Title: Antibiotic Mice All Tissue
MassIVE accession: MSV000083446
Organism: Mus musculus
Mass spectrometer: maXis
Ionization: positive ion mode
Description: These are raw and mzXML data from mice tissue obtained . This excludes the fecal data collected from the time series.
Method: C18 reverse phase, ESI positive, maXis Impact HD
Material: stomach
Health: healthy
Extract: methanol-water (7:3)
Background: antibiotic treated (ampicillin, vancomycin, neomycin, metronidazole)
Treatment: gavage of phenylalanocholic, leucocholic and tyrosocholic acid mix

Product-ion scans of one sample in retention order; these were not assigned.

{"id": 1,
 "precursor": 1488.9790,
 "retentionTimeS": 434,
 "msms": [[334.3395, 3], [480.3643, 5], [481.3419, 3], [482.3359, 100], [483.3397, 29], [484.3209, 5], [522.3749, 8], [524.2684, 4], [524.3831, 57], [525.3818, 24], [526.3970, 4], [902.5894, 3], [963.4135, 4], [963.4656, 3], [963.6690, 78], [964.1843, 3], [964.6758, 66], [965.6699, 13], [966.6757, 3], [1005.7181, 4], [1006.7327, 5], [1007.6605, 31], [1008.6610, 13], [1009.6610, 3], [1445.0094, 4], [1445.9987, 3]]}

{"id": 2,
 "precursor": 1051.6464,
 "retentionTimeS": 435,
 "msms": [[106.0514, 4], [184.0771, 65], [185.0811, 3], [260.0569, 2], [341.3120, 21], [342.3144, 5], [354.3042, 4], [421.2819, 8], [422.2860, 4], [508.3151, 14], [509.3158, 4], [524.3821, 100], [525.3863, 33], [526.3251, 61], [527.3284, 14], [528.3403, 3], [1047.7581, 10], [1048.7653, 10], [1049.7706, 4]]}

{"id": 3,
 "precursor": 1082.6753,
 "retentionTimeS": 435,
 "msms": [[104.1096, 12], [155.0184, 9], [184.0806, 14], [217.0709, 4], [310.3203, 5], [341.3110, 22], [342.3141, 11], [421.2760, 5], [464.2789, 6], [464.3230, 25], [465.3104, 13], [480.3527, 9], [482.2689, 6], [482.3367, 100], [483.3303, 28], [508.3083, 8], [524.3818, 10], [525.3827, 5], [526.3367, 5], [546.3819, 5]]}

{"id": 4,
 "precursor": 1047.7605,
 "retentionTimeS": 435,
 "msms": [[106.0518, 2], [184.0776, 57], [185.0806, 5], [341.3148, 13], [342.3176, 2], [421.2798, 6], [506.3705, 2], [508.3146, 6], [522.3655, 3], [524.3831, 100], [525.3870, 25], [526.3266, 22], [526.3860, 5], [527.3329, 3], [1047.7643, 13]]}

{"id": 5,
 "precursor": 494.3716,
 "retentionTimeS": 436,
 "msms": [[86.0979, 5], [104.1093, 27], [125.0033, 17], [166.0661, 3], [181.0300, 11], [184.0771, 100], [185.0803, 4], [240.1032, 8], [494.3704, 9]]}

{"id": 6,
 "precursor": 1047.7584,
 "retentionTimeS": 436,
 "msms": [[106.0516, 4], [184.0773, 71], [185.0808, 4], [260.0587, 2], [341.3131, 23], [342.3191, 3], [354.3086, 3], [421.2810, 10], [508.3159, 11], [522.3602, 4], [524.3828, 100], [525.3855, 27], [526.3260, 30], [526.3860, 2], [527.3287, 4], [1047.7633, 7]]}

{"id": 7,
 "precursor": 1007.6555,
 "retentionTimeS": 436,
 "msms": [[106.0542, 3], [184.0775, 48], [185.0770, 3], [216.0688, 3], [310.3113, 2], [341.3122, 37], [342.3117, 4], [421.2779, 7], [464.3234, 16], [465.3286, 6], [480.3573, 28], [481.3550, 7], [482.2061, 2], [482.2759, 5], [482.3347, 100], [483.2807, 2], [483.3391, 29], [484.3460, 4], [494.3733, 2], [506.3622, 2], [524.3831, 55], [525.3858, 21], [526.3254, 10], [526.3808, 3], [527.3328, 2], [999.2296, 2], [1003.7205, 3]]}

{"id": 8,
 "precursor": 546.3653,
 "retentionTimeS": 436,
 "msms": [[86.0972, 4], [99.1147, 3], [104.1097, 15], [105.1176, 4], [109.1050, 4], [120.9691, 4], [123.1209, 3], [136.9328, 4], [146.9840, 47], [184.0761, 100], [185.0804, 8], [190.9557, 4], [195.0086, 5], [208.0055, 11], [228.9841, 9], [229.9765, 4], [240.1022, 6], [270.9446, 3], [285.2828, 5], [295.9590, 4], [341.3120, 45], [342.3152, 13], [364.9950, 4], [381.3032, 4], [443.2609, 10], [459.2271, 6], [460.2413, 4], [461.2770, 13], [462.2777, 5], [477.2062, 3], [477.2421, 25], [478.2381, 4], [485.2785, 5], [487.2918, 20], [496.2433, 4], [546.3661, 5]]}

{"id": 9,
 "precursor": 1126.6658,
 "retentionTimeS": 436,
 "msms": [[88.0453, 2], [106.0523, 16], [184.0773, 18], [186.0253, 2], [260.0612, 7], [341.3128, 52], [342.3178, 10], [343.3267, 3], [354.3138, 3], [421.2787, 19], [422.2950, 4], [508.3210, 23], [509.3209, 8], [510.3291, 2], [524.3810, 35], [525.3939, 9], [526.3281, 100], [526.3942, 4], [527.3319, 33], [528.3423, 7]]}

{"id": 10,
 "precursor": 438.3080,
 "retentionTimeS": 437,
 "msms": [[81.0007, 6], [98.9918, 8], [113.0045, 11], [125.0005, 10], [155.0172, 10], [159.0074, 7], [206.2227, 6], [225.0474, 6], [266.2893, 100], [267.2905, 14], [284.3036, 18], [364.2242, 5]]}

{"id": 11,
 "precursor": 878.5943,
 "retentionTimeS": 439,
 "msms": [[88.0416, 3], [106.0516, 13], [155.0139, 8], [173.0238, 2], [242.0482, 2], [260.0591, 9], [267.2758, 3], [341.3112, 100], [342.3162, 22], [343.3190, 2], [354.3084, 9], [421.2804, 40], [422.2831, 8], [508.3130, 23], [509.3184, 5], [526.3256, 47], [527.3266, 11]]}

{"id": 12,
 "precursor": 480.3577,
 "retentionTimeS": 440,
 "msms": [[86.0998, 7], [98.9839, 4], [104.1092, 57], [125.0032, 38], [151.0121, 2], [155.0128, 5], [166.0746, 4], [181.0310, 26], [183.0331, 2], [184.0779, 100], [185.0795, 4], [186.0787, 3], [198.0635, 2], [221.2302, 3], [240.1072, 18], [241.1059, 3], [310.3170, 6], [339.2972, 3], [341.3119, 16], [480.3591, 20]]}

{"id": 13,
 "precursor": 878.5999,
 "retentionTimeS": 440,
 "msms": [[88.0401, 25], [106.0498, 11], [155.0156, 24], [155.0880, 6], [184.0766, 5], [216.0168, 6], [219.2169, 6], [260.0606, 15], [341.3163, 100], [342.3163, 43], [354.3063, 12], [421.2838, 46], [422.2857, 9], [508.3162, 19], [524.3922, 7], [526.3317, 46], [527.3281, 11], [528.3472, 8]]}

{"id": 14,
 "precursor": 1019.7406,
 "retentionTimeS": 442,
 "msms": [[104.0935, 5], [104.1111, 25], [184.0786, 22], [466.3437, 2], [468.3365, 3], [478.3421, 4], [494.3911, 5], [495.3305, 3], [496.2652, 4], [496.3590, 100], [497.3642, 25], [506.3763, 5], [507.3884, 5], [510.3690, 4], [524.3336, 7], [524.3908, 98], [525.3941, 23], [526.4014, 6], [538.4170, 4], [627.4908, 4], [628.5063, 3], [1017.7617, 4], [1019.7422, 27]]}

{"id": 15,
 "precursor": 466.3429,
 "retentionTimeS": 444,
 "msms": [[98.9864, 3], [155.0136, 5], [184.0776, 9], [294.3241, 100], [295.3279, 23], [312.3356, 22], [313.3384, 4], [392.3041, 5], [448.3341, 3], [466.3389, 3]]}

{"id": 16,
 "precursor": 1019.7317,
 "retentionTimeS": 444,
 "msms": [[104.1103, 17], [125.0044, 2], [175.1331, 3], [184.0522, 3], [184.0799, 17], [185.0910, 3], [312.3063, 3], [466.2773, 2], [466.3425, 15], [478.3300, 5], [494.3826, 5], [495.3689, 4], [496.3024, 8], [496.3511, 68], [497.3584, 20], [498.3757, 4], [506.3826, 4], [507.3574, 3], [510.3613, 3], [524.1898, 4], [524.3852, 100], [525.3908, 37], [526.3906, 6], [550.4025, 7], [599.4526, 3], [664.2508, 3], [1019.7216, 9]]}

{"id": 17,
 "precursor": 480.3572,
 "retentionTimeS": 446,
 "msms": [[86.0992, 11], [98.9831, 3], [104.1091, 61], [105.1143, 3], [119.0885, 2], [125.0018, 43], [166.0686, 4], [173.0061, 2], [181.0301, 22], [184.0780, 100], [185.0817, 3], [186.0852, 3], [211.9546, 2], [217.9239, 3], [240.1066, 19], [326.3484, 2], [339.2859, 3], [340.3006, 2], [341.3084, 3], [480.3527, 12]]}

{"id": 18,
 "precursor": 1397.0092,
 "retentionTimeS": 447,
 "msms": [[466.3394, 100], [467.3427, 25], [468.3495, 6], [496.3560, 3], [524.3815, 8], [525.3945, 3], [931.6685, 12], [932.6860, 4]]}

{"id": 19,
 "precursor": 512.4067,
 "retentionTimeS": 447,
 "msms": [[81.0734, 8], [101.0279, 4], [102.0938, 8], [104.1087, 14], [105.1118, 3], [123.1199, 32], [124.1250, 5], [136.9363, 6], [155.0144, 10], [165.1608, 3], [181.0327, 5], [184.0776, 7], [210.9778, 5], [255.2379, 44], [256.2368, 17], [258.1093, 7], [271.9923, 3], [286.2549, 3], [292.2978, 10], [294.3305, 7], [295.3328, 3], [312.2948, 100], [313.2996, 16], [338.3167, 6], [341.2487, 3], [341.3127, 12], [342.3206, 4], [461.2359, 4], [506.3735, 3], [512.4079, 6]]}

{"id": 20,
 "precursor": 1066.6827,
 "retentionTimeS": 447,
 "msms": [[104.1079, 3], [155.0205, 5], [184.0781, 6], [216.0680, 6], [294.3252, 5], [312.3274, 8], [392.3108, 4], [423.3093, 5], [466.3424, 100], [467.3429, 42], [468.3454, 5], [469.3440, 4], [524.3876, 12], [525.3843, 4], [546.3571, 30], [600.4163, 45], [601.3602, 5], [601.4218, 15]]}

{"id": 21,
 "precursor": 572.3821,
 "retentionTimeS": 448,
 "msms": [[86.0960, 5], [104.1089, 41], [105.0104, 3], [109.1134, 5], [146.9861, 39], [147.9886, 5], [155.0139, 8], [163.1534, 4], [175.0766, 4], [176.9938, 5], [184.0775, 12], [232.0634, 5], [258.2543, 4], [367.3282, 11], [368.3473, 10], [469.2827, 5], [470.2932, 7], [495.2796, 5], [512.3112, 4], [513.3062, 100], [514.3134, 31], [515.3118, 9], [572.3783, 15]]}

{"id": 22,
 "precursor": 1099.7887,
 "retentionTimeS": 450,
 "msms": [[104.1092, 6], [184.0768, 5], [550.3998, 100], [551.4020, 28], [552.4029, 7], [564.4135, 2], [572.3863, 3], [653.4951, 3], [654.5083, 2], [1099.7871, 23]]}

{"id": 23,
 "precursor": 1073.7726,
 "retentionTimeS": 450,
 "msms": [[104.1097, 11], [184.0767, 12], [522.3616, 5], [524.3839, 57], [525.3819, 16], [526.3837, 5], [532.3850, 3], [546.3699, 2], [550.4010, 100], [551.4055, 19], [552.4041, 5], [572.3806, 3], [627.4810, 3], [1071.7523, 2], [1071.7931, 3], [1073.7748, 22]]}

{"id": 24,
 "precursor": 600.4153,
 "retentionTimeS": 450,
 "msms": [[85.1030, 3], [86.0989, 4], [98.9839, 8], [99.0439, 3], [104.1097, 22], [111.1176, 5], [122.0649, 3], [144.0723, 3], [146.9855, 4], [155.0154, 26], [173.0238, 5], [184.0765, 100], [185.0837, 7], [249.2773, 3], [258.1220, 3], [261.0425, 8], [307.0862, 2], [317.0686, 4], [318.9846, 3], [327.1660, 3], [335.0764, 6], [341.3121, 98], [342.3145, 16], [343.3235, 3], [387.0682, 3], [430.3263, 3], [516.3162, 3]]}

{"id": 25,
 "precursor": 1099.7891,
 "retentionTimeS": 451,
 "msms": [[104.1092, 16], [184.0761, 12], [496.3488, 2], [513.3187, 2], [525.3658, 2], [532.4009, 2], [533.3920, 4], [546.3636, 4], [547.3776, 2], [550.2700, 2], [550.3270, 9], [550.3983, 100], [551.3992, 20], [552.3503, 2], [552.4112, 5], [553.4094, 3], [566.4219, 3], [572.3759, 15], [573.3917, 6], [653.5106, 2], [716.4507, 2], [1038.4830, 2], [1099.7842, 23]]}

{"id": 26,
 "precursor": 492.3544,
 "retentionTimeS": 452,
 "msms": [[84.0779, 5], [86.0974, 4], [95.0820, 4], [97.1024, 3], [104.1072, 30], [125.0024, 7], [140.0716, 6], [155.0162, 12], [163.1164, 3], [177.1689, 5], [184.0766, 92], [196.1367, 3], [303.3180, 4], [313.2798, 7], [320.3365, 100], [321.3421, 19], [338.3449, 26], [339.3512, 7], [407.2011, 4], [412.4141, 4], [418.3302, 7], [419.3162, 4], [475.3301, 4]]}

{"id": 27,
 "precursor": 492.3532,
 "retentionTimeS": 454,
 "msms": [[86.1000, 5], [95.0907, 4], [104.0786, 3], [104.1104, 36], [125.0032, 8], [142.0308, 4], [184.0770, 100], [186.9733, 4], [200.9527, 3], [258.1005, 4], [320.3416, 29], [321.3373, 4], [338.3424, 7], [355.3286, 3]]}

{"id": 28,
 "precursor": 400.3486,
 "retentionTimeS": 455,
 "msms": [[84.0812, 2], [85.0295, 100], [86.0331, 6], [95.0879, 3], [109.1041, 3], [129.0796, 4], [135.1168, 3], [136.0852, 3], [142.0782, 2], [144.1053, 40], [145.0923, 3], [165.1650, 2], [239.2466, 5], [257.2558, 4], [341.2730, 10], [342.2785, 2], [400.3485, 40]]}

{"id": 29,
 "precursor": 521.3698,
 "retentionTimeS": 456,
 "msms": [[104.1082, 32], [184.0765, 100], [219.2125, 4], [237.2251, 6], [258.1170, 2], [311.2565, 2], [327.1675, 2], [341.3138, 3], [383.1954, 3], [385.1938, 7], [386.1945, 2], [387.1948, 3], [506.3714, 3]]}

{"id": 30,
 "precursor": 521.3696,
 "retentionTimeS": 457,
 "msms": [[104.1080, 31], [184.0760, 100], [185.0792, 3], [258.1154, 5], [341.3093, 2], [385.1963, 2], [387.1917, 2], [504.3590, 2], [506.3770, 4]]}

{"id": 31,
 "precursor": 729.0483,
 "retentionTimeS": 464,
 "msms": [[263.2400, 2], [374.2631, 11], [374.7655, 5], [377.2713, 100], [378.2747, 14]]}

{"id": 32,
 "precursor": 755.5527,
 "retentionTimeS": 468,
 "msms": [[184.0715, 7], [377.2713, 28], [378.2768, 6], [398.2744, 2], [401.2722, 100], [402.2733, 21], [403.2762, 3]]}

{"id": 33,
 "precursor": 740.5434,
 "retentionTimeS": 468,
 "msms": [[121.1014, 5], [179.1832, 6], [184.0723, 5], [193.1602, 5], [245.0300, 6], [245.2296, 24], [246.2381, 6], [257.0357, 7], [263.2408, 100], [264.2419, 20], [299.0843, 6], [301.0773, 4], [313.0981, 12], [315.1027, 5], [335.1726, 5], [337.2764, 34], [338.2836, 6], [343.1550, 4], [345.1592, 6], [355.2836, 8], [383.2092, 8], [383.2516, 13], [383.7487, 5], [384.2491, 8], [387.2726, 15], [409.1987, 16], [410.2112, 6], [411.2085, 62], [412.2150, 25], [413.2071, 42], [414.2137, 6], [415.2111, 15], [417.2030, 12], [419.1927, 7], [421.1927, 5], [738.5538, 4]]}

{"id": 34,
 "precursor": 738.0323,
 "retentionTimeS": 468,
 "msms": [[123.1171, 4], [135.1186, 5], [147.1192, 4], [163.1483, 5], [175.1461, 4], [184.0745, 13], [231.0212, 5], [245.2295, 30], [257.0346, 3], [263.2395, 100], [264.2429, 13], [265.2482, 4], [299.0817, 5], [313.0965, 12], [335.1708, 9], [337.2759, 26], [338.2841, 7], [343.1713, 4], [355.2873, 8], [377.2729, 10], [378.2746, 16], [379.2770, 15], [380.2769, 9], [383.2463, 10], [383.7477, 8], [384.2488, 3], [387.2707, 8], [408.2083, 6], [409.2033, 27], [410.2085, 7], [411.2099, 52], [412.2109, 20], [413.2047, 26], [414.2112, 7], [415.2000, 4], [417.1951, 4]]}

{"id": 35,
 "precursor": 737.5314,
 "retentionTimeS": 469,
 "msms": [[135.1196, 5], [149.1326, 5], [151.1511, 5], [163.1498, 7], [165.1625, 5], [184.0762, 25], [245.2296, 35], [246.2259, 6], [259.0327, 5], [263.2397, 100], [264.2432, 22], [313.0957, 9], [315.0896, 6], [335.1738, 12], [337.2776, 36], [338.2831, 7], [355.2892, 11], [377.2723, 35], [378.2734, 53], [379.2783, 45], [380.2777, 14], [381.7473, 6], [383.2109, 5], [383.2502, 24], [383.7451, 6], [384.2475, 11], [387.2693, 8], [408.2119, 10], [409.2065, 19], [410.2108, 11], [411.2080, 71], [412.2124, 21], [413.2072, 25], [414.2076, 9], [415.1971, 5], [417.1990, 8]]}

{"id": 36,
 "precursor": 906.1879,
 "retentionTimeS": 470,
 "msms": [[374.2623, 100], [374.7638, 45], [375.2646, 10], [375.7625, 4], [376.2603, 3], [551.4040, 49], [551.9051, 35], [552.4066, 14], [552.9066, 4], [553.4004, 2]]}

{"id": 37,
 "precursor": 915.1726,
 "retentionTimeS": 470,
 "msms": [[175.1496, 3], [245.2282, 17], [246.2324, 4], [263.2402, 50], [264.2444, 9], [337.2761, 20], [338.2831, 5], [355.2855, 12], [356.2966, 5], [381.7507, 10], [382.2509, 13], [382.7480, 8], [383.2501, 100], [383.7511, 50], [384.2490, 49], [384.7498, 23], [385.2497, 7], [385.7466, 4], [386.2534, 4], [409.2074, 21], [410.2130, 6], [411.2089, 42], [412.2125, 9], [413.2065, 14], [414.2046, 5], [415.2008, 3], [417.2042, 8], [558.8903, 4], [559.3903, 7], [559.8980, 5], [560.3920, 35], [560.8925, 34], [561.3914, 34], [561.8923, 15], [562.3837, 9], [562.8936, 3]]}

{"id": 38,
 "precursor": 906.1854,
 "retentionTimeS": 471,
 "msms": [[231.1642, 3], [263.2324, 4], [341.3029, 8], [370.3294, 3], [374.2634, 100], [374.7659, 31], [375.2639, 17], [377.2858, 4], [394.7812, 3], [412.2323, 4], [413.1989, 6], [466.3294, 3], [480.3407, 5], [546.3463, 3], [550.3810, 3], [551.4071, 34], [551.8201, 4], [551.8987, 43], [552.4052, 8], [552.9008, 5], [554.3705, 5], [627.5324, 5], [627.5717, 6], [628.5540, 4], [756.3091, 3]]}

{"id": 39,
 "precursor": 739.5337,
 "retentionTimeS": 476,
 "msms": [[109.1093, 7], [137.1432, 8], [167.1446, 6], [184.0715, 13], [185.0828, 7], [227.0217, 6], [235.1492, 8], [237.1183, 6], [243.0135, 8], [245.2316, 13], [247.0277, 7], [259.0485, 8], [263.2430, 28], [305.2872, 6], [313.1056, 13], [327.1232, 7], [334.1736, 7], [337.2776, 15], [343.1264, 6], [375.2478, 6], [377.2655, 10], [380.2730, 6], [383.2606, 12], [384.2440, 6], [384.2893, 8], [404.2705, 6], [411.2037, 21], [413.2104, 7], [414.2155, 6], [419.1987, 6], [739.5392, 100]]}

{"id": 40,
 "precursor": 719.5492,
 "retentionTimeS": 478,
 "msms": [[184.0757, 14], [363.2454, 3], [365.2696, 36], [366.2667, 6], [377.2693, 100], [378.2270, 2], [378.2724, 24], [379.2763, 3], [716.5374, 2]]}
